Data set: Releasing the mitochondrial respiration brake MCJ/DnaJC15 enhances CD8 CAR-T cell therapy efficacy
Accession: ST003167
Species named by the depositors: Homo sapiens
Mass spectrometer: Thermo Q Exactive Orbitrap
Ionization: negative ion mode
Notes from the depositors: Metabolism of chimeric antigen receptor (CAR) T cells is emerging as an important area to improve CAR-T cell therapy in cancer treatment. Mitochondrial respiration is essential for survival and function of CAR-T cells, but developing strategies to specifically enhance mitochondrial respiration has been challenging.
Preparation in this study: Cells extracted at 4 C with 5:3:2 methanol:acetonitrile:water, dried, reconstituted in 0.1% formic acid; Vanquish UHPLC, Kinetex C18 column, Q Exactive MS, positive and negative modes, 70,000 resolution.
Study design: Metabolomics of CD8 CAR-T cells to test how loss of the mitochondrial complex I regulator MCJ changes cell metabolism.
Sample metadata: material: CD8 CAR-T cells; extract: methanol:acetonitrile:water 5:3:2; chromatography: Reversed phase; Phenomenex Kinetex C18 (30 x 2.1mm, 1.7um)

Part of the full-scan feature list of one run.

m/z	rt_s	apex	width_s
363.038	15	1.7e5	2
248.960	15	1.7e5	2
412.964	15	1.6e5	2
87.007	15	1.4e5	3
262.976	15	1.3e5	2
420.996	15	1.3e5	2
306.919	15	1.3e5	2
431.025	15	1.2e5	2
417.155	15	9.5e4	1
422.993	15	9.1e4	1
322.914	15	8.7e4	2
238.089	15	8.6e4	2
480.952	15	8.6e4	1
488.984	15	7.9e4	1
478.954	15	7.7e4	1
472.920	15	7.0e4	2
359.030	15	6.9e4	2
365.034	15	6.9e4	2
528.882	15	6.9e4	2
441.054	15	6.7e4	2
330.964	15	6.6e4	2
472.967	15	6.5e4	2
414.961	15	5.7e4	2
417.006	15	5.2e4	2
445.040	15	5.2e4	2
499.012	15	5.0e4	1
336.930	15	4.8e4	2
299.043	15	4.6e4	2
232.944	15	4.6e4	3
284.086	15	4.6e4	2
433.021	15	4.4e4	2
322.931	15	4.3e4	1
131.034	15	4.2e4	3
308.916	15	4.1e4	1
538.911	15	4.0e4	1
357.002	15	4.0e4	2
532.923	15	3.6e4	2
526.884	15	3.4e4	1
104.034	15	3.3e4	4
536.913	15	3.1e4	1
504.978	15	3.1e4	2
260.872	15	2.6e4	2
590.882	15	2.5e4	2
154.097	15	2.3e4	3
235.075	15	2.2e4	2
260.892	15	2.2e4	3
504.997	15	2.1e4	2
306.898	15	1.7e4	3
112.984	15	3.5e6	3
100.945	15	2.1e6	2
157.011	15	5.0e5	1
349.105	15	4.5e5	1
148.979	15	2.6e5	2
415.009	15	1.3e5	2
194.988	15	1.1e5	3
474.964	15	4.9e4	2
311.024	15	4.8e4	2
555.131	15	4.7e4	2
344.979	15	4.6e4	2
455.069	15	3.7e4	2
530.926	15	3.7e4	2
425.038	15	3.3e4	2
213.049	15	3.1e4	2
207.044	15	2.8e4	2
436.991	15	2.4e4	2
84.989	15	2.1e4	2
127.000	15	1.9e6	3
146.982	15	8.2e5	1
128.034	15	7.3e5	2
90.026	15	3.3e5	2
319.094	15	2.7e5	3
357.050	15	2.0e5	3
373.066	15	1.9e5	2
268.942	15	1.1e5	3
117.018	15	1.0e5	3
171.026	15	9.4e4	1
276.992	15	8.0e4	2
209.004	15	7.3e4	2
387.082	15	7.0e4	2
184.058	15	5.2e4	2
174.029	15	4.8e4	1
358.995	15	4.0e4	2
282.958	15	4.0e4	2
377.053	15	3.8e4	2
268.960	15	2.3e4	2
200.954	15	2.3e4	2
141.016	16	1.8e6	2
116.070	16	6.9e5	3
68.994	16	5.2e5	1
178.972	16	1.3e5	3
154.061	16	9.0e4	4
114.055	16	8.9e4	4
234.924	16	5.7e4	2
291.007	16	4.9e4	2
223.019	16	4.8e4	1
89.026	16	3.5e4	2
231.062	16	3.3e4	2
234.859	16	2.4e4	4
162.964	16	2.0e4	2
477.010	16	1.8e4	2
336.887	16	1.6e4	2
96.959	16	9.0e5	2
134.893	16	3.9e5	2
173.103	16	2.2e5	3
163.839	16	1.2e5	1
165.836	16	1.2e5	1
136.890	16	1.2e5	1
132.867	16	1.0e5	3
170.832	16	1.0e5	1
88.039	16	9.1e4	4
131.081	16	7.9e4	3
134.864	16	6.4e4	3
168.835	16	6.1e4	1
154.918	16	5.8e4	2
172.829	16	4.6e4	1
211.928	16	4.3e4	1
189.863	16	3.9e4	1
176.935	16	3.9e4	2
335.068	16	3.6e4	3
192.958	16	3.5e4	1
178.942	16	3.1e4	2
136.862	16	3.1e4	3
186.929	16	2.9e4	2
194.946	16	2.9e4	2
241.091	16	2.9e4	3
188.865	16	2.6e4	1
347.040	16	2.5e4	2
153.923	16	2.4e4	1
176.980	16	2.3e4	1
210.931	16	1.9e4	2
140.011	16	1.7e4	4
150.909	16	1.3e4	2
284.990	16	1.3e4	2
213.925	16	1.2e4	1
303.961	16	1.1e4	4
180.939	16	1.1e4	1
145.097	17	9.7e4	4
167.020	17	6.5e4	2
220.887	17	5.3e4	2
222.884	17	3.7e4	2
98.954	17	3.5e4	2
164.943	17	6.8e3	3
194.937	17	5.8e3	2
201.025	17	2.0e5	3
187.009	17	1.8e5	3
148.043	17	1.2e5	2
112.050	17	1.2e5	5
172.993	17	6.3e4	3
338.988	17	6.1e4	2
213.908	17	3.7e4	4
164.038	17	3.7e4	2
159.014	17	3.3e4	3
212.910	17	2.9e4	5
189.007	17	2.5e4	3
351.997	17	1.9e4	2
144.998	17	1.8e4	3
155.902	17	1.8e4	4
426.022	17	1.8e4	9
111.019	17	1.6e4	3
524.930	17	1.6e4	2
188.009	17	1.4e4	3
199.892	17	1.4e4	4
214.905	17	1.0e4	4
154.904	17	1.0e4	3
254.959	17	1.0e4	3
353.995	17	9.5e3	2
563.952	17	9.4e3	2
168.920	17	9.4e3	4
240.943	17	7.4e3	3
206.980	17	6.2e3	3
161.011	17	4.7e3	3
83.012	17	3.9e3	5
180.066	18	1.5e6	2
202.987	18	3.7e5	3
217.002	18	3.5e5	3
188.971	18	1.5e5	3
547.957	18	7.8e4	2
662.102	18	6.4e4	2
346.055	18	4.6e4	2
240.969	18	3.6e4	3
198.088	18	3.1e4	2
174.991	18	3.0e4	3
207.942	18	2.8e4	4
160.976	18	2.1e4	4
558.900	18	1.9e4	3
244.965	18	1.9e4	2
242.966	18	1.9e4	2
529.946	18	1.1e4	2
175.952	18	8.4e3	3
220.995	18	7.8e3	2
193.926	18	6.6e3	2
226.953	18	6.4e3	2
316.978	18	5.5e3	3
154.946	18	5.3e3	4
205.962	18	5.2e3	3
618.921	18	4.9e3	2
133.941	18	4.8e3	3
147.029	18	4.4e3	3
161.936	18	4.3e3	3
130.086	18	4.6e6	2
